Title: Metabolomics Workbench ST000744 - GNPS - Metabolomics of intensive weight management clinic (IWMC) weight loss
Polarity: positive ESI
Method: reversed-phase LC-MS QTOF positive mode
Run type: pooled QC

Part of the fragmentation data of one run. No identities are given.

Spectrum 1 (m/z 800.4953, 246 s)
59.0626;0.032
149.0226;0.045
150.0272;0.015
167.0307;0.015
184.0729;0.077
279.1555;0.018
280.1660;0.014
391.2860;0.119
392.2885;0.225
393.2914;0.100
409.3095;0.014
782.5690;0.412
800.4994;1.000

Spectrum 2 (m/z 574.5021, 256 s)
149.0237;0.522
205.0848;0.394
279.1584;1.000
296.1819;0.049
307.3076;0.073
311.2847;0.040
353.3712;0.064
359.2888;0.073
419.4272;0.198
437.4369;0.397
465.4366;0.211
539.4185;0.056
539.4626;0.223
557.4657;0.560

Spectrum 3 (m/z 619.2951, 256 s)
117.0112;0.019
339.2583;0.008
361.1600;0.023
473.2605;0.007
533.2119;0.018
533.2277;0.008
557.4776;0.010
563.2075;0.011
563.2345;0.009
563.2556;0.012
589.2729;0.083
589.2999;0.024
601.5104;0.011
619.2887;1.000

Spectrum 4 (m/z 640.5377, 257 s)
133.0846;0.016
177.1129;0.024
219.1797;0.013
220.1778;0.018
341.3311;0.016
371.2171;0.038
385.3729;0.022
447.4235;0.103
599.4162;0.015
604.4230;0.015
623.3099;0.017
623.4642;0.014
623.5110;0.201
640.5355;1.000

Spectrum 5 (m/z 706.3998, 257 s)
88.1122;0.152
184.0671;0.032
219.1748;0.009
301.1421;0.010
302.1582;0.007
316.1705;0.018
413.2624;0.060
428.3602;0.008
644.7504;0.005
646.3121;0.020
646.3426;0.005
648.5118;0.061
706.4013;1.000

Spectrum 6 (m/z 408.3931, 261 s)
149.0226;1.000
167.0329;0.133
261.1452;0.036
279.1587;0.094
391.2841;0.623
408.3908;0.037

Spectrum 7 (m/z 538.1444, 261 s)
207.0336;0.423
223.0616;1.000
281.0502;0.900
297.0802;0.119
299.0652;0.112
326.9785;0.059
397.3586;0.086
397.3711;0.112
462.2526;0.104
480.2627;0.103
503.1199;0.085
520.3625;0.047
521.1190;0.555
538.1366;0.193

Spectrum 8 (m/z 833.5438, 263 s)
184.0717;0.026
219.1706;0.065
443.3089;0.020
542.2954;0.020
686.3879;0.020
704.4063;0.129
757.5595;0.103
760.4505;0.026
775.5439;0.059
775.5808;0.056
797.4731;0.036
816.4995;0.082
816.5392;0.041
833.5502;1.000

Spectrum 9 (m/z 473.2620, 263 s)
59.0633;0.115
88.1095;0.021
204.0669;0.016
301.1386;0.020
413.1274;0.042
413.2689;0.487
414.2737;0.079
415.2691;0.057
417.1766;0.034
456.3433;0.015
456.3750;0.024
456.4218;0.033
473.2659;1.000

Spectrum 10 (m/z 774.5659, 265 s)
184.0730;0.208
756.5559;1.000
774.5653;0.787

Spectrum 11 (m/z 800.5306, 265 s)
184.0730;0.151
782.5714;1.000

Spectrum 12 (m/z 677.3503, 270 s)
59.0622;0.044
184.0724;0.049
186.0779;0.030
338.3447;0.044
339.3492;0.065
340.3522;0.040
399.3116;0.021
579.5397;0.094
616.1769;0.060
617.1802;0.506
617.4456;0.099
619.4055;0.020
636.3989;0.019
677.3477;1.000

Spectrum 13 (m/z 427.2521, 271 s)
88.1094;0.020
105.0304;0.013
164.9840;0.069
179.0014;0.226
192.9785;0.026
194.9897;0.015
195.0034;0.031
247.0621;0.113
261.0834;0.014
263.0653;0.012
329.1346;0.047
410.4001;0.045
410.4212;0.015
427.2514;1.000

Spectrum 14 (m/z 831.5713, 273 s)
184.0719;0.043
211.1402;0.015
219.1752;0.048
231.1778;0.109
413.2648;0.143
441.2975;0.193
460.1702;0.021
484.1948;0.017
540.2598;0.026
590.2367;0.015
702.3812;0.092
796.5255;0.018
814.4309;0.014
831.5704;1.000

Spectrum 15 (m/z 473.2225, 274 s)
147.0201;0.178
147.1163;0.037
165.0304;0.073
210.9915;0.056
229.0021;0.078
305.0334;0.091
361.0966;0.198
417.1590;1.000
473.2215;0.442

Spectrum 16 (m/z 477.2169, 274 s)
215.1420;0.100
223.0514;0.148
243.1748;0.046
271.2055;0.175
279.1148;0.271
305.0345;0.152
335.1779;0.546
361.0967;0.389
417.1600;1.000
477.2205;0.078

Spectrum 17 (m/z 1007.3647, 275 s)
479.0844;0.024
895.2342;0.252
951.2972;0.176
1007.3598;1.000

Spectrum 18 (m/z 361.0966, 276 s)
91.0577;0.028
159.0741;0.067
163.0699;0.031
164.0754;0.025
215.1437;0.091
223.0485;0.122
240.9937;0.023
249.0625;0.031
279.1141;0.117
301.1343;0.179
302.1358;0.034
305.0143;0.025
305.0345;0.148
361.0969;1.000

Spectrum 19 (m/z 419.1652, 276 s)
57.0720;0.068
71.0866;0.157
85.1007;0.111
127.1488;0.197
149.0232;0.719
167.0328;0.058
228.9966;0.033
275.1656;0.202
281.1165;0.065
293.1776;0.202
337.1741;0.057
363.0940;0.046
363.1180;0.049
419.1636;1.000

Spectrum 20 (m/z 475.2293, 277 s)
147.0199;0.061
148.0233;0.041
149.0270;0.031
335.1740;0.040
362.0994;0.034
363.1023;0.056
417.1574;0.095
418.1627;0.262
419.1642;1.000
475.2285;0.677

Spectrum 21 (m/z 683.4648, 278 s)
510.1887;0.095
511.1888;0.140
566.2486;0.064
567.2543;0.146
621.3182;0.031
622.3099;0.174
623.3157;1.000

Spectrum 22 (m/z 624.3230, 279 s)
224.0515;0.016
225.0532;0.011
272.2073;0.014
281.1202;0.015
337.1808;0.017
338.1847;0.012
455.1295;0.021
456.1301;0.029
510.1899;0.020
511.1911;0.077
512.1930;0.164
567.2546;0.042
568.2538;0.119
624.3206;1.000

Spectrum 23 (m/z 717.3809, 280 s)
97.0760;0.250
184.0732;0.391
537.5070;0.017
565.2330;0.013
659.2717;0.054
681.5333;0.043
699.5343;0.014
717.3790;1.000

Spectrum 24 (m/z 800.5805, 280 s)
184.0726;0.197
782.5700;1.000
800.5793;0.704

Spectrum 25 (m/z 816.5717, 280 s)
124.9966;0.011
179.1490;0.006
184.0710;0.126
196.0968;0.015
196.1347;0.013
196.1436;0.021
643.2893;0.148
644.2968;0.025
657.5037;0.014
770.5134;0.039
798.5692;0.044
816.5759;1.000

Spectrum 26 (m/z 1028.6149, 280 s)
391.2854;0.032
509.1856;0.043
565.2474;0.072
621.3098;1.000
638.3391;0.398
1028.6141;0.145

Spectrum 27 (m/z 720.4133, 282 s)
100.1124;0.061
184.0726;0.060
185.0750;0.007
509.1861;0.006
621.3124;0.066
660.2610;0.008
720.4159;1.000

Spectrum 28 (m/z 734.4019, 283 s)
114.0904;0.037
509.1834;0.065
565.2488;0.042
621.3107;1.000
734.3945;0.870

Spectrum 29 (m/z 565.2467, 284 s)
223.0518;0.109
271.2058;0.035
279.1157;0.076
335.1811;0.048
397.0592;0.030
413.3289;0.023
431.3388;0.021
453.1212;0.150
509.1865;0.576
565.2501;1.000

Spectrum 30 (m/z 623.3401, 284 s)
223.0509;0.139
224.0551;0.110
272.2087;0.085
279.1160;0.091
280.1187;0.119
335.1774;0.077
336.1826;0.125
337.1840;0.092
454.1257;0.180
455.1296;0.249
510.1901;0.485
511.1931;1.000
566.2510;0.167
567.2553;0.835
